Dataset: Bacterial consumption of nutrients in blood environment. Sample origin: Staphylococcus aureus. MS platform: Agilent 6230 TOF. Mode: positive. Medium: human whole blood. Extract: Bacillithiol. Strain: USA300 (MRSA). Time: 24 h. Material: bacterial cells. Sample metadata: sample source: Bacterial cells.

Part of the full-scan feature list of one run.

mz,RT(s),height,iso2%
148.130,56,7.3e4,-
616.455,57,6.3e4,-
546.341,59,1.7e5,-
547.356,59,1.4e5,11
405.251,59,8.0e4,-
391.290,60,1.0e7,-
533.347,60,1.4e5,-
545.346,60,7.5e4,-
331.196,60,8.7e5,-
637.314,60,7.4e4,-
406.258,61,3.1e5,-
429.374,61,9.1e4,-
617.473,61,7.3e4,-
619.491,61,7.3e4,-
796.532,61,6.1e4,-
563.430,61,5.5e4,-
392.293,62,2.9e6,-
520.440,62,4.2e5,10
413.272,62,4.1e5,-
454.297,62,3.8e5,-
363.177,62,3.3e5,-
149.024,62,2.8e5,-
803.544,62,2.2e5,-
471.314,62,1.8e5,-
429.247,62,1.7e5,-
663.457,62,1.3e5,16
421.221,62,1.1e5,-
251.051,62,7.9e4,-
473.326,62,7.4e4,-
225.096,62,6.0e4,-
281.254,62,6.0e4,-
299.263,62,5.6e4,-
279.164,63,2.4e6,3
303.236,63,2.5e5,-
199.176,63,2.0e5,-
267.179,63,2.0e5,-
266.155,63,1.6e5,-
492.329,63,1.6e5,-
259.196,63,1.1e5,-
167.037,63,1.0e5,-
283.272,63,1.0e5,-
295.230,63,8.5e4,-
180.103,63,7.7e4,-
191.180,63,7.2e4,-
280.265,63,7.0e4,-
394.208,63,6.7e4,-
287.233,63,5.6e4,-
250.123,64,2.5e6,2
209.185,64,1.0e5,-
563.272,64,8.1e4,-
249.189,64,6.0e4,-
269.248,64,5.7e4,-
223.099,65,2.5e5,-
195.110,65,1.4e5,-
217.183,65,8.6e4,-
310.314,65,7.0e4,-
398.249,65,7.0e4,-
227.201,65,6.2e4,-
179.109,65,5.8e4,-
338.347,66,1.0e6,-
437.199,66,5.2e5,-
415.219,66,2.3e5,-
505.413,66,1.3e5,-
396.330,66,7.4e4,-
376.318,66,6.2e4,-
432.243,67,7.5e5,6
453.173,67,7.1e5,12
353.232,67,4.7e5,-
544.367,67,3.5e5,9
369.356,67,3.1e5,-
404.213,67,1.3e5,-
336.327,67,1.1e5,-
183.153,68,1.4e5,-
327.248,68,1.0e5,-
326.309,68,6.9e4,-
516.335,68,6.1e4,-
300.292,68,5.9e4,-
480.218,69,1.3e5,-
286.150,69,1.2e5,-
415.301,69,6.8e4,-
443.330,69,6.7e4,-
139.112,70,1.9e5,-
792.606,70,1.5e5,16
513.143,70,8.5e4,-
371.249,71,2.6e5,-
228.200,71,2.1e5,-
245.133,71,1.7e5,-
250.184,71,8.6e4,-
387.225,71,8.0e4,-
339.123,71,7.2e4,-
450.325,71,6.9e4,-
244.195,71,6.7e4,-
349.267,71,6.6e4,-
317.142,71,5.9e4,-
166.089,72,4.5e5,-
361.146,72,2.3e5,-
271.191,72,1.4e5,-
329.233,72,1.3e5,-
208.101,72,1.0e5,-
307.251,72,1.0e5,-
